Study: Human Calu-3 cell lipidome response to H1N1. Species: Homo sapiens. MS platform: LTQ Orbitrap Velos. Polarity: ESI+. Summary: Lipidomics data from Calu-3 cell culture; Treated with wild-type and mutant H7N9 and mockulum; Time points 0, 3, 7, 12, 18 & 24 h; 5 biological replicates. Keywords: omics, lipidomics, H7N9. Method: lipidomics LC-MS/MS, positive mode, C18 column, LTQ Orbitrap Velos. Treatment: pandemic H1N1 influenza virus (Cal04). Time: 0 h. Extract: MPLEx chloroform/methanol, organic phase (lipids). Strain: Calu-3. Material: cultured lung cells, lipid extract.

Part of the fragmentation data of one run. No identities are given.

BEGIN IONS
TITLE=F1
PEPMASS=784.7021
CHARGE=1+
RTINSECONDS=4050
264.2498 311
499.5083 143
500.7568 172
549.1648 148
556.5945 195
641.6943 171
663.0396 140
692.3621 193
712.8846 181
725.5829 999
726.6829 250
748.7415 169
754.9805 298
766.7781 957
END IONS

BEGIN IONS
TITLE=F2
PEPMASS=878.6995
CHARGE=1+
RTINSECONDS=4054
183.9679 999
283.2519 141
311.2913 37
592.7072 29
604.6092 102
673.8419 31
695.6310 77
755.7480 38
818.7125 200
819.7128 813
820.5436 36
835.6215 42
860.6793 120
861.6816 42
END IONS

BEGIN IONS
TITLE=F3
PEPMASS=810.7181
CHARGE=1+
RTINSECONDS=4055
146.9815 473
161.0316 38
164.0079 60
184.0728 999
207.9976 170
264.2658 45
291.2314 38
419.8705 40
429.0319 33
605.5347 72
610.0172 36
627.5261 254
653.5481 40
751.5632 112
END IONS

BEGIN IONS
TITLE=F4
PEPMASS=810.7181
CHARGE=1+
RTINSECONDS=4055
294.1864 50
463.2608 50
481.4460 56
547.3392 55
580.4341 54
627.6498 280
706.3203 67
736.6248 66
751.5939 999
764.7029 55
782.5574 60
793.1656 129
794.6702 51
802.3109 92
END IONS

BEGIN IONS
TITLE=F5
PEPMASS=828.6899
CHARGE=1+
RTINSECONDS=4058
184.0763 488
323.1237 243
324.0851 58
562.6979 94
575.4767 519
576.4226 999
590.6678 176
592.5739 100
632.8142 100
769.7114 85
785.4294 63
810.5077 115
811.3578 90
826.6172 49
END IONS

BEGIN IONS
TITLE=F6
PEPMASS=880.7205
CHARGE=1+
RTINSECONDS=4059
184.0051 709
283.3293 58
521.5099 39
597.5686 39
697.7021 95
739.7931 376
757.6411 66
821.6948 553
822.8163 55
837.6915 999
850.9055 40
862.6704 334
863.7931 74
871.3728 37
END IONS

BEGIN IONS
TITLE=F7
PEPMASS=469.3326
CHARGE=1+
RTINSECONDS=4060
213.2453 216
329.1140 999
330.2496 275
411.2080 264
451.3105 376
452.6674 233
END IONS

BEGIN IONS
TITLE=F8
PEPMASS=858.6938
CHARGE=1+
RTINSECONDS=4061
574.9899 950
603.7092 319
607.3798 167
717.6338 494
779.9358 175
787.9951 191
790.0919 326
799.4939 302
801.1902 170
812.6249 259
828.6960 352
830.0438 198
840.3087 999
841.6335 195
END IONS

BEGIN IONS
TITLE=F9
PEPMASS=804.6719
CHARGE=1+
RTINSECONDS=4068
184.0181 999
185.0236 272
186.0847 70
507.5076 44
519.6996 34
522.6594 51
533.5079 97
547.4859 80
561.6281 85
591.7709 43
663.5104 41
745.6432 96
786.7643 144
787.8257 93
END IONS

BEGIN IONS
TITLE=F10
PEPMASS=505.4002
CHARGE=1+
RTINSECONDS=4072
321.1472 84
333.3423 80
417.1507 146
444.9901 85
445.8745 83
446.4812 81
447.2102 95
459.3543 84
460.3027 78
461.4015 93
469.3768 87
487.4396 999
488.3501 71
496.3551 136
END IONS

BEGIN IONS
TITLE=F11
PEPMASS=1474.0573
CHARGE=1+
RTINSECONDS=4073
853.5427 371
854.4041 360
855.5618 696
872.4270 999
873.5482 573
874.6565 882
875.5878 498
876.5886 712
882.3783 476
897.3180 372
899.6096 647
900.4518 433
1456.2876 496
1457.3270 746
END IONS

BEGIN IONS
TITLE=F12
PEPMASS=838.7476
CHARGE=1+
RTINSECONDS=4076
111.1165 34
146.9815 464
184.0728 894
207.9976 93
521.2584 149
549.2936 76
633.6238 160
654.6119 133
655.6191 999
670.2102 35
675.6617 38
761.5014 252
773.5404 651
779.6052 567
END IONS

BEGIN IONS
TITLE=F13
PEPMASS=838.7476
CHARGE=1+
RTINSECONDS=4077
492.4503 23
591.5900 39
655.6707 129
751.4476 31
778.6504 50
779.6711 999
780.6874 62
795.5927 40
821.7339 65
END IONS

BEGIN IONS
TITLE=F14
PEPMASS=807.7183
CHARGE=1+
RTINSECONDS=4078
439.4239 527
440.3665 384
464.4281 305
500.2262 276
623.4408 344
624.3726 296
683.6064 999
691.7079 353
711.6346 397
749.6561 809
784.7867 386
789.8876 341
790.9634 385
796.3882 504
END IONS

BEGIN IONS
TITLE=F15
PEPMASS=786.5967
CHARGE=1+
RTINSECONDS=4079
184.0875 503
392.2683 216
533.4761 612
534.4856 982
544.7836 338
550.3379 256
645.4683 213
658.8683 232
703.4156 210
728.7498 308
730.3651 342
751.9187 331
757.4227 250
768.8867 999
END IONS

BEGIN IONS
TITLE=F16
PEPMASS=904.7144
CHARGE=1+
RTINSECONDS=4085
183.9954 617
464.4747 96
492.4469 226
521.5034 115
546.4822 116
721.5878 153
843.8668 151
844.7621 226
845.7076 999
846.6066 106
868.6672 92
886.0651 178
886.8230 402
887.7472 142
END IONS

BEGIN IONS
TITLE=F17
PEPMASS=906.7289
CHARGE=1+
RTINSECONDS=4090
184.0480 999
283.3004 112
311.2614 107
561.8096 80
592.4917 84
655.2072 82
723.6881 277
824.7484 88
847.7588 945
848.7321 103
862.7714 71
870.8923 98
888.6384 482
889.7318 137
END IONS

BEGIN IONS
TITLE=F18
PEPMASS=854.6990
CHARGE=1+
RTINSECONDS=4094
184.0290 999
504.4920 29
794.8627 28
795.8090 89
836.8778 25
837.6637 28
END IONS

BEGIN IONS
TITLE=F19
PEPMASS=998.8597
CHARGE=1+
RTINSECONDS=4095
313.3182 342
427.3532 224
537.6556 999
555.5141 637
563.6783 72
716.5397 57
910.0732 54
938.8494 124
954.5925 63
963.2974 91
963.9304 162
980.1982 143
981.1448 428
982.1958 54
END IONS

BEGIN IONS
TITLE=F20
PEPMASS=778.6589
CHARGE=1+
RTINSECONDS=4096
184.0495 426
295.3616 223
416.3831 229
492.8525 339
511.4273 203
573.5402 245
654.7010 999
655.6656 227
663.6019 183
719.1761 180
757.2943 211
760.8264 740
770.3168 270
776.3951 306
END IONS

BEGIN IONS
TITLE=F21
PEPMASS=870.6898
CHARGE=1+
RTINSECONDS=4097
184.0672 999
464.3378 377
490.4566 405
492.5456 191
600.5668 165
710.0038 163
746.9341 637
768.4995 204
809.9858 321
810.8468 291
811.6469 577
841.4830 179
852.1040 997
852.8695 510
END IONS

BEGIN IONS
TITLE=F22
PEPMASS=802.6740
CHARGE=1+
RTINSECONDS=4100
183.9664 999
510.5894 89
521.4216 60
549.4496 107
550.3726 107
579.6168 69
588.6993 70
631.5857 92
742.2198 57
742.9210 58
770.2872 91
772.7931 81
783.7582 100
784.6882 111
END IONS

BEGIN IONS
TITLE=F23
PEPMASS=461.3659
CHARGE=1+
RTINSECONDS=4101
141.0456 619
155.1364 168
289.1450 789
303.1484 497
307.2414 198
321.0806 216
401.2618 234
402.2247 160
403.2309 392
417.2548 186
431.2286 133
433.3189 136
443.4486 999
444.3676 445
END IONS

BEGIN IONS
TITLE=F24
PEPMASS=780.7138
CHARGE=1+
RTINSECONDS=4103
375.7928 153
398.4342 192
496.4416 163
509.5657 270
597.5682 181
634.5341 172
656.7344 652
721.6113 837
722.7695 267
740.0652 192
762.8015 999
763.6989 190
764.9651 149
778.6321 156
END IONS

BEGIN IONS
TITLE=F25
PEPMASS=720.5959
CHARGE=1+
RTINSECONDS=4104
183.9928 999
579.6184 36
594.4512 30
595.4606 40
660.7428 30
702.6870 117
703.6527 112
END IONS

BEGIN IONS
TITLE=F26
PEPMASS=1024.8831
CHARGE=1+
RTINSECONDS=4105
339.3568 211
563.6129 558
577.5668 181
581.7089 473
617.7936 123
963.0933 143
964.3566 276
965.2701 284
965.9095 112
982.9379 212
989.9705 162
1006.0737 464
1007.0985 999
1008.0179 293
END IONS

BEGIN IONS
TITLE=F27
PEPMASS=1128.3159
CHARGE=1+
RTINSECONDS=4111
355.1157 74
382.4301 53
429.2364 64
430.2422 49
504.1087 48
578.6835 41
851.6724 53
877.6382 213
1037.6520 47
1044.6870 44
1069.7366 999
1086.2806 53
1111.3124 293
1112.3817 160
END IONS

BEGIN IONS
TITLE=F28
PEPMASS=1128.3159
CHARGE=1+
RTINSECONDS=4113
281.0311 76
355.0394 230
429.1620 272
1053.8594 68
1065.9495 62
1067.8386 135
1068.8025 999
1072.9998 55
1083.0844 66
1091.3431 62
1092.2815 60
1093.1571 65
1110.4033 257
1111.2831 204
END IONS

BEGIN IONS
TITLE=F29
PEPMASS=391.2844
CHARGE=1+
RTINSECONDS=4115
113.1405 282
148.9435 824
166.9412 146
195.0259 32
261.0593 262
278.3010 28
279.0884 999
317.1568 29
331.1416 30
347.2837 28
349.1580 35
355.3392 26
373.2508 136
374.1959 30
END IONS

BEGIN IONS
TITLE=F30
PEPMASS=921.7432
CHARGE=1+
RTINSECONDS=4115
575.6519 417
576.5776 554
599.5748 76
600.6992 132
601.6033 79
602.6183 168
622.6898 245
624.6466 68
650.4895 142
861.7690 112
862.8970 147
886.7400 107
903.9009 242
904.8398 999
END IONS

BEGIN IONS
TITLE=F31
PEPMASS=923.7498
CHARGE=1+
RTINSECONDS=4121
304.9996 249
464.4392 257
490.5181 269
492.2838 267
520.6406 409
577.6729 529
578.5520 333
599.4376 276
838.7793 576
863.7214 995
864.8615 537
905.5209 633
906.1704 430
906.8568 999
END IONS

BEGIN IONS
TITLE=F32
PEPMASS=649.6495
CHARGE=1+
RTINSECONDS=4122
155.0478 281
169.2169 207
183.1919 324
197.1886 162
211.1996 475
225.2684 210
239.2163 298
267.2928 244
281.2997 237
297.2307 527
337.3344 306
375.4529 933
393.4536 999
631.6996 174
END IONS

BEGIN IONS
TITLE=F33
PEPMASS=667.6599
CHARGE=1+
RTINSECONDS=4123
229.2765 142
256.2877 120
407.2999 125
461.3791 115
503.5887 191
557.5529 525
567.6805 166
585.6857 372
597.8896 109
607.5300 162
622.5580 119
625.4470 138
643.3427 141
649.7282 999
END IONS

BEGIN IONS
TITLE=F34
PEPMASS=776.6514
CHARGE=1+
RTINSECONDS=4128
184.1051 999
185.0910 243
219.1718 252
387.3621 338
415.4549 417
520.5424 329
566.4880 281
604.5544 218
652.8164 238
717.1670 230
739.5703 505
751.1052 541
758.6187 609
767.5302 369
END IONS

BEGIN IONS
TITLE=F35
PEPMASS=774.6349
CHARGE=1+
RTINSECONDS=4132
183.9945 550
479.4617 65
496.5414 144
517.4541 538
518.5126 779
532.5603 74
545.5415 617
546.6207 999
574.5519 319
730.8190 106
731.5192 67
744.9127 57
756.8186 52
768.2922 93
END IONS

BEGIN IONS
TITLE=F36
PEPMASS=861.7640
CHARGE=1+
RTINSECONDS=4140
184.0730 999
185.0763 122
186.0782 31
605.5093 24
END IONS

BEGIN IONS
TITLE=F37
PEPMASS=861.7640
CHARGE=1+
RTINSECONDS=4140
537.5422 208
554.2640 262
575.9259 239
577.0255 999
577.7410 570
605.6784 405
633.1075 225
633.7821 632
634.7140 339
696.3615 240
803.7139 379
819.1829 247
832.2423 245
844.0458 231
END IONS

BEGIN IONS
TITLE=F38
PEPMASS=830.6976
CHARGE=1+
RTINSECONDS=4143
183.9883 999
185.0862 73
325.0787 76
547.5011 93
548.5615 203
574.6495 220
576.6040 295
577.4901 256
578.4396 431
579.2404 101
594.6800 97
602.6042 90
812.1622 160
812.9062 357
END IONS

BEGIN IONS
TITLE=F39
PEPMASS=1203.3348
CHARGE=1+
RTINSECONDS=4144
373.3144 288
429.3177 250
430.0817 233
505.0922 306
673.7977 318
1008.1680 291
1132.0773 663
1144.9077 225
1146.1981 379
1165.7539 477
1170.1554 273
1186.3604 999
1187.5908 502
1199.6385 246
END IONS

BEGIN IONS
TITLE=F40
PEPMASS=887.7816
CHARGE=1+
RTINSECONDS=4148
464.9401 341
492.3824 298
605.6910 505
631.6180 999
632.6898 341
633.5884 508
635.6134 294
645.4493 435
671.4699 284
827.4542 485
828.6643 425
868.9928 372
869.8491 535
875.3716 338
END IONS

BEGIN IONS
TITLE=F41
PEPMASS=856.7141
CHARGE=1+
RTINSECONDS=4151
184.0338 999
185.0673 45
574.5067 24
592.4825 26
838.8120 45
END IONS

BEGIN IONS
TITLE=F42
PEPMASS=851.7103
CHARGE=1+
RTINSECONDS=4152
547.5800 13
549.5519 12
569.4845 145
570.5481 15
571.4791 93
572.4519 11
575.5154 16
595.5107 42
597.5061 164
598.5944 21
623.5338 73
625.5427 14
792.6489 64
851.7170 999
END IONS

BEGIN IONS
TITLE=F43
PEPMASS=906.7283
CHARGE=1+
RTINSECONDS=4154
184.0729 701
283.2181 829
311.2766 580
623.6421 134
624.6207 168
655.4364 118
666.8537 115
723.5155 185
846.7612 162
847.7635 999
848.7638 147
888.1522 438
889.0732 254
891.9520 136
END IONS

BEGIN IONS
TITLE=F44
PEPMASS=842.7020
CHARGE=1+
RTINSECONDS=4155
184.0361 298
249.9974 133
429.3195 165
489.3683 165
570.4863 130
587.4227 153
600.6561 297
719.8834 416
782.5488 164
783.6320 168
810.8781 159
824.1276 462
824.9047 999
826.2080 155
END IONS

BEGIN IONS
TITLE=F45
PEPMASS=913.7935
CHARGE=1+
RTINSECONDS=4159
95.0856 27
123.1164 25
124.9994 29
184.0729 999
185.0765 121
281.9625 20
400.9927 21
913.7939 264
END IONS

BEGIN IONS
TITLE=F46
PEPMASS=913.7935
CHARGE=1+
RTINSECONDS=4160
575.3872 100
631.5215 171
632.8206 98
633.7308 106
657.3688 287
801.0675 85
826.7123 99
853.7256 285
854.8053 225
885.1892 80
895.1019 398
895.7828 999
896.8058 228
904.5773 98
END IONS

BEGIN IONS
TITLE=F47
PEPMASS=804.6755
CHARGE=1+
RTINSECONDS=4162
184.0352 745
299.2829 202
491.1909 261
547.5406 392
548.5643 999
550.5507 450
552.4061 396
593.3829 197
680.5894 219
721.1123 222
744.5447 223
761.4681 192
786.2013 237
786.9385 726
END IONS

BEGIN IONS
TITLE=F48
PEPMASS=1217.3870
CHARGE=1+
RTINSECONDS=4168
296.0711 244
369.0925 450
546.5823 259
623.7708 270
1036.1272 424
1078.9999 270
1104.8518 310
1158.3032 648
1166.1522 337
1171.8124 265
1181.2354 263
1200.1970 999
1201.1359 356
1202.2227 641
END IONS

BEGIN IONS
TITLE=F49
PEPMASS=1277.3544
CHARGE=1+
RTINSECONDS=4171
281.1347 230
324.9966 246
326.9961 237
341.0396 479
355.1984 356
356.0469 497
429.0402 999
503.3275 491
504.2411 462
577.1774 238
578.1420 254
1247.8158 232
1260.3689 544
1261.2134 625
END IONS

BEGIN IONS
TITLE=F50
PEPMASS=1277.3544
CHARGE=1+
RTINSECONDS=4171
281.0708 137
371.2329 111
429.2101 278
503.1271 165
824.9501 100
922.6350 101
1005.9163 111
1022.3922 99
1049.1621 135
1132.8792 141
1221.9790 135
1259.5452 418
1260.3206 166
1277.3574 999
END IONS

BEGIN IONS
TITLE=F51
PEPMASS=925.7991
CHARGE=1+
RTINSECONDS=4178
575.7141 41
576.6267 69
578.6071 85
579.5755 169
580.5795 82
601.5983 38
602.5440 76
625.4578 106
626.5656 165
628.5425 68
654.6357 63
890.9089 58
907.8916 54
908.8348 999
END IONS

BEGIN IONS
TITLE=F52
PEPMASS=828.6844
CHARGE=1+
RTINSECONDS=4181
184.0188 999
323.2084 30
545.4764 25
546.4967 76
560.4203 27
571.6582 44
572.6738 35
575.5265 49
576.5004 165
588.6431 28
599.6488 37
600.6438 53
769.7058 38
810.7974 43
END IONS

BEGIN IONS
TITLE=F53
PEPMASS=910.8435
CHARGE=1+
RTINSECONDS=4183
504.3934 125
563.7316 319
577.5358 380
589.5548 149
611.6381 360
625.6233 202
637.5308 295
850.7716 278
851.6870 184
854.7723 151
876.0182 303
882.3082 195
892.8658 999
893.8387 759
END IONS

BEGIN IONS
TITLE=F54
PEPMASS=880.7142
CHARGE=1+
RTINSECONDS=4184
184.0188 203
495.6649 134
524.4786 159
600.8208 192
622.6271 153
623.7151 194
625.7139 235
821.7721 999
823.7871 107
828.8708 128
861.9670 192
862.7168 353
863.8221 201
874.8154 147
END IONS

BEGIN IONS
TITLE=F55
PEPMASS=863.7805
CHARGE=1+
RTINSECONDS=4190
305.2285 643
464.4846 365
507.5443 407
516.7798 681
571.0199 478
571.6498 637
603.2440 382
611.4123 371
621.3738 872
673.5715 955
680.7695 730
765.6646 859
785.7410 657
846.4017 999
END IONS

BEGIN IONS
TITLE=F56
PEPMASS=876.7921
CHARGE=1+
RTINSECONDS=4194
538.5641 20
575.5293 283
576.5624 905
577.5278 999
578.6119 22
603.5870 116
604.5808 410
605.5577 518
621.4758 28
817.6632 71
841.8191 33
858.9501 30
859.7787 496
END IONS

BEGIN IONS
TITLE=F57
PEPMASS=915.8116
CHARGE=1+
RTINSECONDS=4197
135.0766 101
168.9425 93
184.0729 999
192.8703 95
206.8523 109
242.9007 99
335.6658 131
417.3017 109
582.5286 127
633.5372 206
637.4608 100
659.5674 159
871.6801 109
881.8265 135
END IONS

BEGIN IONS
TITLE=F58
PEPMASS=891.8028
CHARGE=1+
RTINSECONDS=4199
549.5604 945
575.6141 575
577.6790 550
603.5199 370
610.5518 445
635.6316 727
709.6378 706
831.6034 386
832.4594 782
833.8024 487
834.4884 251
850.2947 270
873.9003 999
874.8434 695
END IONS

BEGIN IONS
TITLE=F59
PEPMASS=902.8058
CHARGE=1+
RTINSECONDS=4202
577.5394 37
578.6595 36
579.5971 36
601.5649 229
602.5671 800
603.5601 999
604.5618 315
605.5640 334
631.6229 36
843.6846 76
867.7444 106
885.0237 90
885.8186 899
902.8107 42
END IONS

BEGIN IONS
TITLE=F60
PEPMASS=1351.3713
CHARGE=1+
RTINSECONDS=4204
283.0432 246
341.1632 351
342.0933 326
355.1384 999
429.1652 569
430.1862 341
431.1448 339
503.1003 292
504.3332 280
1274.4276 263
1292.0885 252
1316.6163 360
1333.6362 274
1335.1163 417
END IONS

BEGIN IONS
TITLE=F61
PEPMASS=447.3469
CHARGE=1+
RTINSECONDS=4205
141.1299 710
148.9819 32
288.0156 24
289.0945 999
307.1755 310
429.4634 56
430.4503 29
END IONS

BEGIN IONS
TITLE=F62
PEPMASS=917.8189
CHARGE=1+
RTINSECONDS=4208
575.6294 443
635.7266 300
636.5474 449
647.7358 367
661.6779 666
662.9871 390
664.3447 301
735.8080 542
857.8184 921
858.9205 548
859.7777 553
899.7903 704
900.7042 999
909.1506 288
END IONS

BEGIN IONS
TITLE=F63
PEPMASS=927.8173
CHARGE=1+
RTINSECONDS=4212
600.5564 59
602.4241 93
603.5970 213
604.5929 309
627.5228 158
628.5427 528
629.5090 71
630.7247 120
671.7539 49
868.7180 124
869.6830 87
892.8562 123
910.0754 216
910.8506 999
END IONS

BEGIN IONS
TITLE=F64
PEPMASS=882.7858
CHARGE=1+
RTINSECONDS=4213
184.0942 410
574.5102 133
598.5972 165
599.5854 205
600.5604 447
601.6332 999
602.6409 168
624.5526 221
625.4799 136
626.4342 272
627.6179 247
823.7163 295
865.1431 481
865.9718 465
END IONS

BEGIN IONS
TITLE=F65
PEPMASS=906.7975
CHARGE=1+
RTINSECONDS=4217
562.6621 92
599.5361 214
600.5385 260
601.5994 161
623.5244 610
624.5515 999
625.6157 868
626.6017 476
627.6875 305
649.6299 200
650.5255 265
651.5502 290
889.6709 174
890.7452 399
END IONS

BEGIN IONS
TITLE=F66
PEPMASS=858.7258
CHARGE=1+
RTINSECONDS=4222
528.6658 115
551.6888 102
573.4414 76
574.6468 158
575.5182 121
576.5463 342
601.6208 443
602.5675 999
603.6018 78
604.4974 164
816.4807 72
828.6862 456
840.8336 734
841.8352 87
END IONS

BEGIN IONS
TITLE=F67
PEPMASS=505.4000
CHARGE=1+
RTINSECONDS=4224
178.0825 298
259.2898 447
271.0943 630
281.3094 237
331.2118 296
337.2610 406
349.3513 474
463.8424 999
487.5264 460
END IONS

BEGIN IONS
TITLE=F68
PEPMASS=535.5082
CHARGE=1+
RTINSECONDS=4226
123.1336 110
149.0791 87
163.1645 76
219.2032 98
237.2377 82
263.3140 155
269.2733 73
281.3164 191
289.3174 211
307.3640 418
475.4019 133
476.1634 73
517.4995 399
535.5021 999
END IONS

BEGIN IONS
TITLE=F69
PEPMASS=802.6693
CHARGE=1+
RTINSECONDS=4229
184.0646 999
195.1669 160
375.3550 322
486.7123 190
537.2767 439
550.6300 588
608.5211 172
699.7156 291
717.4852 311
744.6754 613
770.8361 251
779.2426 272
784.8827 598
786.2640 193
END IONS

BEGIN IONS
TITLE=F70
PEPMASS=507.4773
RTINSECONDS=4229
121.0772 128
123.1560 111
125.1282 90
127.1008 116
135.1239 258
149.0906 155
151.0881 110
193.2126 111
207.2543 209
219.1284 187
225.2263 234
289.2976 506
307.3072 999
489.3988 176
END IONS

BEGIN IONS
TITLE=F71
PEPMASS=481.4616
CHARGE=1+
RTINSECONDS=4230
99.1385 205
113.1422 354
169.1790 435
183.2264 377
207.2173 191
225.2635 999
241.2598 246
253.2756 228
263.2813 475
281.3144 826
421.3823 296
463.4698 795
464.3979 426
465.4520 199
END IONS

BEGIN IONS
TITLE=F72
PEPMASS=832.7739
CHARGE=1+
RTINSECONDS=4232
184.1118 227
184.9922 222
325.1755 279
579.3645 223
580.3848 999
649.7321 446
716.3826 445
774.9341 696
777.6371 477
805.5978 352
814.6749 835
815.7091 332
816.6504 233
820.6283 314
END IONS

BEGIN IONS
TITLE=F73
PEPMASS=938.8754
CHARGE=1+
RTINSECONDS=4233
534.1621 133
591.5258 999
609.6368 151
617.5833 151
637.7375 143
639.5931 135
665.6437 126
878.8185 338
879.8021 189
880.6396 254
903.9635 565
919.9543 309
920.7328 527
921.8065 700
END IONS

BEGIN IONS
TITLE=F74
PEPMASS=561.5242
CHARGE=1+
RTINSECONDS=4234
123.0478 131
135.1036 136
149.1605 232
163.1890 116
165.1255 105
193.2197 186
245.2237 120
263.1260 116
281.3112 125
289.3446 344
295.3523 134
305.2621 196
307.3147 999
543.6800 200
END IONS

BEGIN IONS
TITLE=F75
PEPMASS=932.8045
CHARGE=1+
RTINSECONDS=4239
95.0852 33
100.1121 732
109.1005 34
184.0729 999
606.5671 37
626.5114 25
628.5375 90
641.4246 25
647.5019 38
648.5072 81
649.5105 76
650.5198 90
654.5365 26
685.1613 27
END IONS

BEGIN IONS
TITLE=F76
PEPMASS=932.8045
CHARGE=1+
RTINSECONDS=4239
464.5054 132
606.7897 169
622.6184 122
625.6870 210
627.6129 538
628.5868 652
647.5519 478
648.5696 600
649.5684 999
650.6468 680
651.5463 246
676.5966 210
704.9106 86
915.1162 114
END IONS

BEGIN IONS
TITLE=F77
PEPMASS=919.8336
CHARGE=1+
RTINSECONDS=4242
577.6320 774
603.5878 210
605.6196 61
609.5430 67
621.5636 57
637.7234 95
638.5593 64
664.6499 54
859.8583 364
861.2880 100
882.6301 58
901.8191 255
903.1177 59
919.8248 999
END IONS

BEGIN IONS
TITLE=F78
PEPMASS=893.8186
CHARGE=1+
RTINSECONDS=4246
313.2754 237
537.6365 476
555.5734 396
563.7142 498
564.6726 610
565.6671 726
611.6992 631
623.5674 285
637.6419 469
653.7004 237
868.0520 229
875.1835 362
875.8922 999
876.8810 311
END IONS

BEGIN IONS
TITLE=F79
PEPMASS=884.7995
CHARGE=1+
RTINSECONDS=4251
184.0514 147
479.0083 136
578.6938 102
599.5218 114
600.5677 900
601.5325 971
602.5796 551
603.6480 183
626.5243 211
627.5631 999
628.6641 475
629.5587 118
866.6873 364
867.6736 261
END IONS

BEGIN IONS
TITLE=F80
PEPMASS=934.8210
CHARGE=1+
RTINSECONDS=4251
97.1016 82
174.8467 75
184.0730 413
185.0758 97
197.8522 69
201.8715 88
266.0626 75
283.2628 472
285.8660 69
311.2940 999
370.7729 69
630.5441 94
651.5282 127
652.5331 267
END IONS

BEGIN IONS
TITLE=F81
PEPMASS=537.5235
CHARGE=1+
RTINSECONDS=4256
127.1679 98
155.1604 139
169.1273 147
179.1510 57
183.0728 170
225.2700 169
239.2227 128
271.3362 52
281.3039 999
282.1108 51
297.3002 387
425.7815 87
477.4965 109
519.8918 144
END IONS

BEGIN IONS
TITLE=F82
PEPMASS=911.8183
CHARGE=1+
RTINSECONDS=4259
555.5914 149
563.6592 114
564.6967 317
565.5845 281
566.6209 184
601.5950 297
627.5803 730
628.6029 119
629.5914 930
652.5261 113
655.6130 307
851.5947 98
893.8350 854
894.8746 999
END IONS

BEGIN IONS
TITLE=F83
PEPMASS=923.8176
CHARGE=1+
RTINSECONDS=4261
591.7117 313
625.4334 276
639.7024 625
640.6312 999
641.5161 388
655.6284 367
667.5971 313
671.6121 246
685.7057 247
852.0369 215
904.8717 361
906.3046 526
907.1368 306
907.8973 247
END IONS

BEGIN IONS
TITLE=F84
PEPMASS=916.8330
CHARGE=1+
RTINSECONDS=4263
585.4290 8
586.6287 7
587.5486 11
589.6624 21
603.5732 97
617.6316 161
631.7056 12
633.4850 27
634.7379 16
645.6516 12
857.6836 10
898.5771 9
899.9177 53
916.8267 999
END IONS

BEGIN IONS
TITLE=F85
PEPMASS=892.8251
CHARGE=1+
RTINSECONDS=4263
564.5714 164
565.5717 111
577.5963 161
578.5710 525
579.6111 512
591.5994 373
592.6149 888
593.5927 999
604.5619 220
605.6462 220
618.5371 293
619.6049 469
875.8352 490
892.8364 240
END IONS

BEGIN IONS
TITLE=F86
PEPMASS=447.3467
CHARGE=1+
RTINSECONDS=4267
99.1103 130
141.0406 657
148.9580 46
289.0333 999
307.1978 280
345.0832 33
402.4008 29
429.3650 46
END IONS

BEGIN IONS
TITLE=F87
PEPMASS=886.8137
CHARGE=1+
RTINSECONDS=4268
539.8613 268
602.5510 498
604.7735 377
615.7139 223
618.5516 273
631.6370 465
646.3706 245
648.5352 999
704.2554 207
759.8826 249
785.7434 239
829.1808 311
868.8531 610
869.8726 404
END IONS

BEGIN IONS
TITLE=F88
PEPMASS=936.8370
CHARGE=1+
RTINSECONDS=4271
311.2370 643
371.1389 478
459.4628 238
469.1537 279
625.7642 286
627.5538 303
651.6387 657
652.4467 558
654.7010 537
850.1281 324
891.2321 248
918.6752 999
920.8474 620
931.6066 356
END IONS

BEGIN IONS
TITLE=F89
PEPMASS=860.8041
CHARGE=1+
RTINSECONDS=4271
290.2334 565
505.6055 415
518.3513 297
537.3542 771
566.4431 423
574.1224 609
604.6156 507
783.7393 575
825.0913 999
843.7134 304
END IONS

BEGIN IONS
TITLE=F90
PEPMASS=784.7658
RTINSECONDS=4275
297.0403 241
426.2300 166
487.2444 460
500.3122 321
502.7025 182
525.5953 141
579.6332 355
586.8542 281
740.6136 233
749.4240 255
755.9832 416
757.1149 436
766.7384 999
767.6140 389
END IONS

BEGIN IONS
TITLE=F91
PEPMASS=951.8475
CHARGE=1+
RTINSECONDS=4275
295.1732 154
574.5674 283
589.7145 149
602.2781 128
607.0206 135
669.5263 166
690.7185 154
724.5908 138
865.4869 145
891.7887 281
893.8988 421
907.7345 207
933.9244 999
934.9120 473
END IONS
